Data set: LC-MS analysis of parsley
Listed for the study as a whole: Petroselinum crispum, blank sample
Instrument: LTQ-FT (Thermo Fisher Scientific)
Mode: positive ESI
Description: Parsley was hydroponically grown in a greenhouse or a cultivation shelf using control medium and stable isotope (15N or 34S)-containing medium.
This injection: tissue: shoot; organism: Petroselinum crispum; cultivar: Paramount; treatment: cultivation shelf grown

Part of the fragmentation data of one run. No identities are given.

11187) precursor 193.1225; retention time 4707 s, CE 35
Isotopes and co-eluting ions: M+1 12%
strong (>30%): 147.0163 175.0019
medium (5-30%): 105.0513 122.9408 136.9580 164.9814
weak (<5%): 91.0240 121.0664 149.0645

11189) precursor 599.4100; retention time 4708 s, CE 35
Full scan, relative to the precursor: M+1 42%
strong (>30%): 221.0248 391.4058 507.3926 581.4681
medium (5-30%): 203.1962 247.0965 299.2956 419.4778 427.3685 563.4111

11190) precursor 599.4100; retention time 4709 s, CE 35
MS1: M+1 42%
strong (>30%): 221.1385 391.4194 507.4360 508.4263 581.4693 582.4976
medium (5-30%): 203.1711 222.1742 392.3511 419.4000

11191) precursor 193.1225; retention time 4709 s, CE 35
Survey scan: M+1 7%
strong (>30%): 147.0304 175.0472
medium (5-30%): 104.9548 137.0094 165.0611
weak (<5%): 90.9720 123.0631 149.0281

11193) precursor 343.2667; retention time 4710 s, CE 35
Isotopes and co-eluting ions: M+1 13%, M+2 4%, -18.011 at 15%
strong (>30%): 325.2839
weak (<5%): 307.3223

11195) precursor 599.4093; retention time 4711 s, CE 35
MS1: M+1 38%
strong (>30%): 221.1049 507.4501 581.4932
medium (5-30%): 203.2005 247.2731 299.1825 391.4169 427.3878 441.4136 543.4310

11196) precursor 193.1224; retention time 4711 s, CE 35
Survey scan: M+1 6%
strong (>30%): 146.9943 175.0301
medium (5-30%): 104.9659 122.9786 137.0624 165.0752
weak (<5%): 90.9697 149.0413

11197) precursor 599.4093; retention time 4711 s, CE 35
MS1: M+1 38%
strong (>30%): 221.1231 507.3694 508.4575 581.4653 582.5242
medium (5-30%): 203.1555 222.0794 391.4251 392.4059 419.4306

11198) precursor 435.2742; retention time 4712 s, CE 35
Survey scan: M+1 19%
strong (>30%): 253.2181 271.1980 417.2519
medium (5-30%): 146.9194 217.2114 235.1855 339.2179 399.4052
weak (<5%): 183.1572 346.3487

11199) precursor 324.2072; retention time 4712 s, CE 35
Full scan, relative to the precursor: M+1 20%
strong (>30%): 268.1579
weak (<5%): 212.1453

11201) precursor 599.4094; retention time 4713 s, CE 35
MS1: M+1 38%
strong (>30%): 221.1462 222.1594 507.3823 508.4478 581.4758 582.4643
medium (5-30%): 299.2921 391.3155 392.4498 419.4819

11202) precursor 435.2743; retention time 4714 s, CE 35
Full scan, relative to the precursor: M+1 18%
strong (>30%): 271.1768 417.2259
medium (5-30%): 146.9979 165.0260 217.0885 235.2031 253.1389 399.2066 416.4846
weak (<5%): 339.3608

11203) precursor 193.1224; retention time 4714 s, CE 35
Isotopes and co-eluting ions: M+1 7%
strong (>30%): 147.0146 148.0117 175.0310 176.0159
medium (5-30%): 104.9950 106.0447 122.9912 137.0145 138.0189 165.1122

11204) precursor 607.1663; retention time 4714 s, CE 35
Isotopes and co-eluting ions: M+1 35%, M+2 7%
strong (>30%): 271.0796 475.1290
medium (5-30%): 589.3948
weak (<5%): 313.2258 403.0567 414.3310 560.3115 571.3026 585.2764 588.5054

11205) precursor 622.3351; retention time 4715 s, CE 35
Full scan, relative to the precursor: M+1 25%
strong (>30%): 369.0895
medium (5-30%): 351.1450 576.1287 604.3740 607.5632
weak (<5%): 558.4133

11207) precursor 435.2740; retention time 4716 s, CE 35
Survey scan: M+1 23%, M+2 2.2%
strong (>30%): 253.1784 271.1100 417.2436
medium (5-30%): 147.0533 164.9781 217.2086 235.2538 338.0461 339.1340 399.1697

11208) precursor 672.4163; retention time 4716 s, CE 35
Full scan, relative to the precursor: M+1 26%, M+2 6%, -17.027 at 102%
strong (>30%): 228.2863 475.2835 507.5161 539.4116 544.5391 586.6838 652.7320 653.6852 655.4096
medium (5-30%): 371.3852

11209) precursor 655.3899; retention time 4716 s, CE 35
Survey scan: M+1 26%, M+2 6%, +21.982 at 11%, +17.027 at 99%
strong (>30%): 636.9689 637.6418
medium (5-30%): 345.3571 365.2109 385.1716 467.4604 483.4872 557.2863 562.4213 583.4510

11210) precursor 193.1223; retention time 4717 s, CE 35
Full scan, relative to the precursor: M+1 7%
strong (>30%): 147.0381 147.9763 175.0320 176.1051
medium (5-30%): 104.9312 122.9556 137.0155 138.0284 165.0855 179.0422

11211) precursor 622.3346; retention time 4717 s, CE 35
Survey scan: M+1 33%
strong (>30%): 369.0588
weak (<5%): 576.0439 594.4343 603.8181 607.4078

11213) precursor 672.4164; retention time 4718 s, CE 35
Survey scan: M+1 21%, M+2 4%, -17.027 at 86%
strong (>30%): 476.5569 489.9616 637.3931 649.6531 653.7658
medium (5-30%): 249.0584 264.9745 389.4126 499.8259 629.3631

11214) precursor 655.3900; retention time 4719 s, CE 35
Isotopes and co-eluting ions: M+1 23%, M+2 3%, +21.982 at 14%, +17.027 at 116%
strong (>30%): 609.3376 636.7275 637.4728
medium (5-30%): 331.1237 367.1299 441.1151 454.1154 491.2504 532.8808 569.2065

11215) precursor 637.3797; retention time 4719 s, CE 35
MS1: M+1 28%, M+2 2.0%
strong (>30%): 313.3660 457.2556
medium (5-30%): 301.1896 439.2175 475.1439 505.2201
weak (<5%): 355.3807 397.0900 591.4224 619.3926

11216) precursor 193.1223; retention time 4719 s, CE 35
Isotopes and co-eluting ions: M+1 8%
strong (>30%): 146.9662 148.0118 175.0066
medium (5-30%): 104.9639 137.0053 165.0336 176.0708
weak (<5%): 90.9026 138.0131 149.0922

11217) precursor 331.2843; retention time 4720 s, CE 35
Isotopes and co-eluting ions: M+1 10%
strong (>30%): 271.1956 273.3155 278.2383 290.0460 296.3352
medium (5-30%): 171.8886 173.1411 235.0091 295.2012 310.2524

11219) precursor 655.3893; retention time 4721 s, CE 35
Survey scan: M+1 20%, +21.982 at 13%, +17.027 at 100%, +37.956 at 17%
strong (>30%): 491.2402 636.4856 637.4905
medium (5-30%): 329.3565 380.9442 397.3138 404.2942 463.1974 510.9473 611.4965

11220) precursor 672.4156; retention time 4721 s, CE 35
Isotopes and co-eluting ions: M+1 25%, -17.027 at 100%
strong (>30%): 331.2673 333.1430 606.2151 640.1917 653.8723 654.6439
medium (5-30%): 367.2198 499.3090 614.2357 629.2805

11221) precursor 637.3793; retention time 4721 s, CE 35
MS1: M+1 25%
strong (>30%): 313.3455 457.2802
medium (5-30%): 301.1577 439.1712 475.3300 505.2062 619.3508
weak (<5%): 385.3975 409.2031

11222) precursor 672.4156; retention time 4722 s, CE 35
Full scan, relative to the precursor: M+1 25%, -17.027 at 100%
strong (>30%): 655.2270
medium (5-30%): 317.2577 403.2206 459.2689 476.5025 567.6965 575.2844 604.8675 623.9589 626.6221

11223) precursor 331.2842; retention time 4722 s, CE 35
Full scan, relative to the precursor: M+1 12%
strong (>30%): 313.3084
weak (<5%): 278.2817 289.9934

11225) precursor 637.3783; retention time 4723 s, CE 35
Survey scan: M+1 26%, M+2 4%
strong (>30%): 313.2385 457.3767
medium (5-30%): 301.2446 439.1198 475.2183 619.2598
weak (<5%): 201.1170 397.2910 409.3096 505.2475

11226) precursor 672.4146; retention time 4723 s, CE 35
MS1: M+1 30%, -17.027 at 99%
strong (>30%): 655.2975
medium (5-30%): 377.1119 447.4009 496.0256 557.6695 575.5357 576.5808 583.8205 625.7610 637.5646

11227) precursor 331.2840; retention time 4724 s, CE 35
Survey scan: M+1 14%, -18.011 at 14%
strong (>30%): 313.3103
weak (<5%): 278.1121 296.2418

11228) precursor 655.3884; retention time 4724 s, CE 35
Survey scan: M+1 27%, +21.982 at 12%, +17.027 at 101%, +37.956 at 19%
strong (>30%): 529.7138 610.5849 638.3360
medium (5-30%): 401.6804 425.5066 455.3587 470.2852 560.4410 582.8428 613.3661

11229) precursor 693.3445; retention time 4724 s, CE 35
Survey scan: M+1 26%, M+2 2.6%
strong (>30%): 271.3396 595.6371 670.6152 674.7491
medium (5-30%): 519.2101 520.6737 551.4289 591.8393 639.3167 675.4817

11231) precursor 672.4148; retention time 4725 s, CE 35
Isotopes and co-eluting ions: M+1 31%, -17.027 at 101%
strong (>30%): 551.2719 575.5836 655.1559 656.3195
medium (5-30%): 494.5126 513.8120 548.3576 592.3456 598.6780 629.1530

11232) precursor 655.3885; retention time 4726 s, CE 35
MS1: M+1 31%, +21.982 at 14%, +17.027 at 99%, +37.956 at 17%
strong (>30%): 503.9084 638.2003
medium (5-30%): 266.7441 312.3499 559.7708 563.7686 568.4072 610.3118 626.3290 632.6658

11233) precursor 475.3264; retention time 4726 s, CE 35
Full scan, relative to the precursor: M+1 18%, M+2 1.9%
strong (>30%): 271.1592 313.3743
medium (5-30%): 457.2572
weak (<5%): 239.2678 257.2368 383.1630 385.4186 439.3972

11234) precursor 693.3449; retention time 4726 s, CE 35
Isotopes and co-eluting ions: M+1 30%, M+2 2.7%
strong (>30%): 419.8551 553.2989 607.1135 665.0700 674.4551 675.4227
medium (5-30%): 309.2358 456.4057 604.2782 644.1890

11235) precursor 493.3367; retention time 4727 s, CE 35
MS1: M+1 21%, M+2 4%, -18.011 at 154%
strong (>30%): 475.4064
medium (5-30%): 294.2003 317.1976 330.9300 347.7316 365.0707 423.0312 427.0209 447.2297 465.4099

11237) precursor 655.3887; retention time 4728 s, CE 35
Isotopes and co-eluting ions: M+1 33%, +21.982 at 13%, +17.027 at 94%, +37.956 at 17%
strong (>30%): 622.8177 637.9650 638.7365 639.3797
medium (5-30%): 370.9113 489.3304 519.3398 596.1694 617.3660 628.5418

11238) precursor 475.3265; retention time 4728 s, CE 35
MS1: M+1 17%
strong (>30%): 313.3372
medium (5-30%): 271.0175 457.2492
weak (<5%): 183.0951 201.1488 239.0762 257.3119 383.3786 385.2690 439.4023

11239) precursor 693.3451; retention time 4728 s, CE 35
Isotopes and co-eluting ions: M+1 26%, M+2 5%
strong (>30%): 531.0096 674.4933 675.5195
medium (5-30%): 271.1207 349.9628 381.0825 553.3788 606.6790 635.7287 665.4597

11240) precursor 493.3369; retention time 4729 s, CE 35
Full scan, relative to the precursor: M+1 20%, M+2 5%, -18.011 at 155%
strong (>30%): 475.3944
medium (5-30%): 201.1679 219.0529 231.0809 303.2700 356.3298 405.1717 405.9220 407.4046 409.3014

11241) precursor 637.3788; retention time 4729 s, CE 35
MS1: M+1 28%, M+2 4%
strong (>30%): 313.3302 314.3687 457.2930 458.3467
medium (5-30%): 439.1472 440.3143 475.2221 476.2693 620.2944
weak (<5%): 331.0833

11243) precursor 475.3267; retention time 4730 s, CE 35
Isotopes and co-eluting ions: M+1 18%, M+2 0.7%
strong (>30%): 313.3073
medium (5-30%): 271.1732 457.4331
weak (<5%): 183.0668 201.0110 239.2093 341.2899 385.1546 439.3860

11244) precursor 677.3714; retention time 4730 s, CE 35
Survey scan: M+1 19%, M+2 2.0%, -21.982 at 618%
strong (>30%): 515.4369
medium (5-30%): 365.1918 516.5220
weak (<5%): 347.2116 421.2720

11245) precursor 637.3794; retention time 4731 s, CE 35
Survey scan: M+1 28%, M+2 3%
strong (>30%): 313.2733 314.3726 457.2689 458.3817
medium (5-30%): 439.1656 440.2911 475.2698 476.2557 620.3067
weak (<5%): 409.2585

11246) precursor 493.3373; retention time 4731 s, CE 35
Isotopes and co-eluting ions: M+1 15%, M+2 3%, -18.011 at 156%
strong (>30%): 281.0710 347.4146 370.6889 408.2088 433.4830 475.6501
medium (5-30%): 295.1751 437.3914 446.9915 477.3355

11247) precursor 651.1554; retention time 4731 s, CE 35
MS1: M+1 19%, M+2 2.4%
strong (>30%): 271.1487 519.1263
weak (<5%): 433.1122 475.1501 565.1411

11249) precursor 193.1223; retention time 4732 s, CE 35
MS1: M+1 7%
strong (>30%): 146.9995 175.0460
medium (5-30%): 104.9596 123.0272 136.9773 165.0605
weak (<5%): 91.0066 121.0724 149.0729

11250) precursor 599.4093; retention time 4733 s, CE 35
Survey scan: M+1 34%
strong (>30%): 221.0908 391.3622 507.4531 581.5237
medium (5-30%): 203.1889 287.2624 299.3093 365.3550 419.3745 427.4435

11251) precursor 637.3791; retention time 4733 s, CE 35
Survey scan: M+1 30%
strong (>30%): 313.2540 314.3712 457.3762 458.3442
medium (5-30%): 439.2271 440.1624 475.1934 476.1234 620.4399
weak (<5%): 409.3845

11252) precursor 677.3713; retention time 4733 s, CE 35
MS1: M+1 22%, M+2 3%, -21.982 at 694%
strong (>30%): 515.4072
medium (5-30%): 365.1284 516.4767
weak (<5%): 347.1666 421.2433

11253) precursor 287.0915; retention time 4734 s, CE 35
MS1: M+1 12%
strong (>30%): 202.9925
medium (5-30%): 202.1119
weak (<5%): 201.0196

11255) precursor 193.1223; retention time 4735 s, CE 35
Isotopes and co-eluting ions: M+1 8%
strong (>30%): 146.9885 175.0137
medium (5-30%): 105.0109 123.0294 137.0514 165.0302
weak (<5%): 90.9848 149.0827

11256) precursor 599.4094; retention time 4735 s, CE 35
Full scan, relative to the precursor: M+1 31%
strong (>30%): 221.1859 391.4554 507.4730 581.4811
medium (5-30%): 203.1574 247.2420 287.3237 419.3796 427.4062 563.5317

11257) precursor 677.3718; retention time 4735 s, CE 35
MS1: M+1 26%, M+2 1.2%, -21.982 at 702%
strong (>30%): 515.4194
medium (5-30%): 365.2057 516.5158
weak (<5%): 347.2137 421.2683

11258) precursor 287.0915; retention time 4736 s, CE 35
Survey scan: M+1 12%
strong (>30%): 202.9524
weak (<5%): 201.0289

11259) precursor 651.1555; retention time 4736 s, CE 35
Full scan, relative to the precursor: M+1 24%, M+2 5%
strong (>30%): 271.1963 519.1645
medium (5-30%): 565.1295
weak (<5%): 433.1716 475.2599 633.4091

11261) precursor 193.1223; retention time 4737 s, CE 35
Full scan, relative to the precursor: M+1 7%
strong (>30%): 147.0108 175.0121
medium (5-30%): 104.9896 136.9892 165.0610
weak (<5%): 90.9212 121.1098 123.0349 149.0529

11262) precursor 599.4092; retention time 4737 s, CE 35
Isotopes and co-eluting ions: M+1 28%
strong (>30%): 221.1702 391.3030 507.4728 581.4289
medium (5-30%): 203.1260 287.3489 299.2615 419.4370 427.3985 563.6342

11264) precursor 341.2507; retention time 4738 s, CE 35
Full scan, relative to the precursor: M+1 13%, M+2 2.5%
strong (>30%): 323.3114
weak (<5%): 121.0251 135.0515 147.0020 149.1346 172.8528 217.1626 231.1540 247.2575 305.2497

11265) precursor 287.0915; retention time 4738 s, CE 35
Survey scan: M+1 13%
strong (>30%): 202.9899
weak (<5%): 201.0179 201.9940

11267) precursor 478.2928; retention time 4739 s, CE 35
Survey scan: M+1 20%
strong (>30%): 337.3618 460.4036
medium (5-30%): 459.7712

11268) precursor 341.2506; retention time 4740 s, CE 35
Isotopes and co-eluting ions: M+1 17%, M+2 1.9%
strong (>30%): 323.3088
weak (<5%): 121.0017 135.0730 149.1202 161.0753 243.1365

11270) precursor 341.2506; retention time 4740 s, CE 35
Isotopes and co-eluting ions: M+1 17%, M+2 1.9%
strong (>30%): 283.3090 325.3877
medium (5-30%): 284.2994
weak (<5%): 315.3008

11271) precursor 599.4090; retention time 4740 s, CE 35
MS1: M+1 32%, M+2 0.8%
strong (>30%): 221.0949 222.2387 391.3343 392.4411 507.6967 508.5728 581.4910 582.4693
medium (5-30%): 564.7251 591.1412

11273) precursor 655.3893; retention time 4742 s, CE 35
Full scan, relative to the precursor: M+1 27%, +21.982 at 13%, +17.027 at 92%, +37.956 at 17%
strong (>30%): 491.1779 622.9784 624.6128 636.2870 637.0308 637.8216
medium (5-30%): 503.4242 598.2050 631.8401 646.3930

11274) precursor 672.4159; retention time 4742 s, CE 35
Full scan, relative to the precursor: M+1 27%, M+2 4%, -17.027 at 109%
strong (>30%): 331.2645 648.5538 654.1227
medium (5-30%): 346.8325 425.2519 492.0286 506.8144 637.3051 640.3738 650.6733

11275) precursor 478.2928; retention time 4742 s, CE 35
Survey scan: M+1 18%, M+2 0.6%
strong (>30%): 337.2896 460.2628
weak (<5%): 263.2307 417.1133

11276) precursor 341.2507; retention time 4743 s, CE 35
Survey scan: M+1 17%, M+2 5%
strong (>30%): 323.2695
weak (<5%): 109.0648 121.0245 135.0663 149.0880 217.1921 247.2600 299.2875 305.2364

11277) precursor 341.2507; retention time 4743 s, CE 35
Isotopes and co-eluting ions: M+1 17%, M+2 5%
strong (>30%): 283.3003 325.2798
medium (5-30%): 324.3330
weak (<5%): 307.2889

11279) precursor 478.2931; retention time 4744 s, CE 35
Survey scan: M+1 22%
strong (>30%): 337.3573 460.2533
weak (<5%): 263.1656 306.2843 417.1538

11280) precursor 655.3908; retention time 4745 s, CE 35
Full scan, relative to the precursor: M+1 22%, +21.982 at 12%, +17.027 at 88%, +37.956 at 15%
strong (>30%): 636.6412 637.5649
medium (5-30%): 405.3111 421.1896 511.2133 526.5949 594.3502 595.3565 599.6843 611.4049

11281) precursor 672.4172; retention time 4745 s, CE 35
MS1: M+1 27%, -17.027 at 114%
strong (>30%): 568.2033 627.9556 641.4799 654.0103 654.7277
medium (5-30%): 569.6373 588.7754 634.7617 636.5421 649.2076

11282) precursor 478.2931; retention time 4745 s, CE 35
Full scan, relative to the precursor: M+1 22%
strong (>30%): 337.3417 338.3917 460.2529 461.3320
weak (<5%): 263.2371 417.2891 418.2111

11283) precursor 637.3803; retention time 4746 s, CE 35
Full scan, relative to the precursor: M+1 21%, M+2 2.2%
strong (>30%): 313.3166 457.3328
medium (5-30%): 301.2298 439.2647 475.2753 505.2225
weak (<5%): 365.1267 397.2433 573.5174 619.0663

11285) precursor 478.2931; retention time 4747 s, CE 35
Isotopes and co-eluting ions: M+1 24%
strong (>30%): 337.3059 460.2367 461.3243
medium (5-30%): 338.3571
weak (<5%): 263.2085 417.2278

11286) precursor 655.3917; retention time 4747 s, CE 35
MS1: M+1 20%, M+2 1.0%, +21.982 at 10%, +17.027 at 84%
strong (>30%): 637.1580
medium (5-30%): 361.8638 484.9595 597.5231 610.8018 622.3809 628.1888 637.8746 646.2900 647.6741

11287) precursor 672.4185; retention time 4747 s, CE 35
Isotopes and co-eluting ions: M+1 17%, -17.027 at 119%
strong (>30%): 467.4444 549.8759 653.6042 654.5537 660.4185
medium (5-30%): 369.1196 392.1905 430.3724 461.5524 640.4258

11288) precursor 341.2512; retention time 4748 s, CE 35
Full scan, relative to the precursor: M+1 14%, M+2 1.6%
strong (>30%): 283.2884 325.2990
medium (5-30%): 284.2693
weak (<5%): 307.2965

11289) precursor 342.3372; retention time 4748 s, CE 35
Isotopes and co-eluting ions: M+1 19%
strong (>30%): 283.3048
medium (5-30%): 324.3022
weak (<5%): 314.4080

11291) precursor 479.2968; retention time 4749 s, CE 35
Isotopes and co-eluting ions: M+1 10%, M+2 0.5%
strong (>30%): 337.3397 460.2369
medium (5-30%): 338.3726 461.2712
weak (<5%): 263.3305 417.3071

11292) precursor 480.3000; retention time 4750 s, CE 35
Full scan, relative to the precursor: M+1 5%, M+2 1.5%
strong (>30%): 338.3103 339.4152 461.2213 462.2474
medium (5-30%): 337.3290 418.1765
weak (<5%): 417.2873 419.2533

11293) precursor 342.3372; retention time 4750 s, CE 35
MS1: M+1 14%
strong (>30%): 283.2910
medium (5-30%): 314.3749 324.2606

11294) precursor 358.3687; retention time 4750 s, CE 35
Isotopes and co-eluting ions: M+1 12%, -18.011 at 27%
strong (>30%): 340.4129
weak (<5%): 105.9523

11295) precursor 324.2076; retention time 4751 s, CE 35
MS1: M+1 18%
strong (>30%): 268.1202
weak (<5%): 212.0875

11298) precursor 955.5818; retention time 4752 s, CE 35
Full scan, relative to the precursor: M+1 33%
strong (>30%): 478.3667 807.3430 937.4487
medium (5-30%): 617.4750 787.2153

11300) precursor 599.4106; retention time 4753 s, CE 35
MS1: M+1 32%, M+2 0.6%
strong (>30%): 221.1713 222.1742 507.4974 508.4160 581.4749 582.5731
medium (5-30%): 207.2002 365.3127 391.2833 392.3135

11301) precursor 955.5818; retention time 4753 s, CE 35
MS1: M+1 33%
strong (>30%): 478.3095
medium (5-30%): 306.3063 369.1685 793.7407 826.4619 909.3281 911.4776 912.5458 920.6717
weak (<5%): 877.3924

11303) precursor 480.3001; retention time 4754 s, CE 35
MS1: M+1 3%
strong (>30%): 338.3456 461.2594
medium (5-30%): 339.3693 462.2659
weak (<5%): 264.2936 418.2004

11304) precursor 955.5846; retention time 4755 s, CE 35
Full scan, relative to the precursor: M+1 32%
strong (>30%): 478.2041
medium (5-30%): 337.2258 346.7122 596.4039 613.4506 683.0187 823.2103

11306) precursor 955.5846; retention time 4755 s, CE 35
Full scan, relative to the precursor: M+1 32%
strong (>30%): 478.3184
medium (5-30%): 337.3760 479.4155 739.7415 938.3747
weak (<5%): 306.2875 461.3481 614.0330 808.9261 920.5989

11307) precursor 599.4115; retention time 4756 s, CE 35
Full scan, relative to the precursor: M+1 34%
strong (>30%): 221.0579 222.2069 508.5392 581.5401 582.5654
medium (5-30%): 209.1555 300.3255 378.3906 392.4832 507.5069

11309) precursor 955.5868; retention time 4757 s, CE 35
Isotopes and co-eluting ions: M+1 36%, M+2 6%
strong (>30%): 478.3129 936.6807
medium (5-30%): 337.1822 675.5255 841.4891 879.6830 900.8263 912.2393 923.3372 937.4268

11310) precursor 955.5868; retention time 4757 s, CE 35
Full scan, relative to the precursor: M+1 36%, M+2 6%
strong (>30%): 478.2922
medium (5-30%): 337.2853 460.2944 479.3764 632.4984 688.2459 894.6796 920.5345 938.2508
weak (<5%): 674.6060

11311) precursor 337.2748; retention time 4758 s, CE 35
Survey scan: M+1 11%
strong (>30%): 319.2965
medium (5-30%): 108.9597 121.0349 135.0731 147.0489 149.0104 159.0209 162.9910 263.2128 277.2408

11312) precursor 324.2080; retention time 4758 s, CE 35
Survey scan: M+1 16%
strong (>30%): 268.1407
weak (<5%): 212.0813

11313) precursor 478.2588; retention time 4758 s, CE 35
strong (>30%): 337.3460 460.2424
medium (5-30%): 263.2910
weak (<5%): 417.2053
